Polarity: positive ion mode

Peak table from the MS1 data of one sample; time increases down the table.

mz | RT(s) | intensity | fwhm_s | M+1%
313.924 | 774 | 8.1e0 | 10 | -
256.931 | 775 | 1.0e1 | 10 | -
281.058 | 775 | 1.0e1 | 15 | -
100.462 | 775 | 9.8e0 | 6 | -
102.098 | 775 | 9.1e0 | 16 | -
172.997 | 775 | 5.1e0 | 11 | -
440.371 | 775 | 5.1e0 | 11 | -
154.977 | 776 | 1.0e1 | 12 | -
100.981 | 776 | 7.1e0 | 9 | -
142.998 | 778 | 1.7e1 | 7 | -
187.937 | 778 | 1.7e1 | 8 | -
250.875 | 779 | 1.4e1 | 10 | -
154.974 | 779 | 1.1e1 | 9 | -
153.133 | 779 | 8.1e0 | 6 | -
137.974 | 780 | 1.4e1 | 16 | -
153.964 | 780 | 9.1e0 | 7 | -
106.913 | 780 | 8.2e0 | 17 | -
100.173 | 780 | 6.1e0 | 6 | -
172.997 | 780 | 5.1e0 | 11 | -
161.987 | 780 | 4.1e0 | 7 | -
147.940 | 782 | 1.7e1 | 11 | -
187.932 | 783 | 1.6e1 | 5 | -
144.977 | 783 | 1.6e1 | 7 | -
100.962 | 783 | 1.5e1 | 13 | -
140.957 | 783 | 1.0e1 | 5 | -
108.967 | 783 | 8.1e0 | 8 | -
100.075 | 783 | 6.0e0 | 6 | -
103.969 | 784 | 1.2e1 | 14 | -
702.576 | 784 | 9.1e0 | 12 | -
102.014 | 784 | 8.1e0 | 8 | -
118.967 | 784 | 8.1e0 | 14 | -
440.374 | 784 | 6.1e0 | 8 | -
111.524 | 785 | 1.5e1 | 3 | -
125.971 | 785 | 1.0e1 | 7 | -
109.975 | 785 | 9.1e0 | 7 | -
100.431 | 785 | 3.0e0 | 11 | -
183.974 | 786 | 1.1e1 | 6 | -
158.012 | 786 | 5.1e0 | 10 | -
158.971 | 787 | 1.9e1 | 24 | -
102.969 | 787 | 6.0e0 | 6 | -
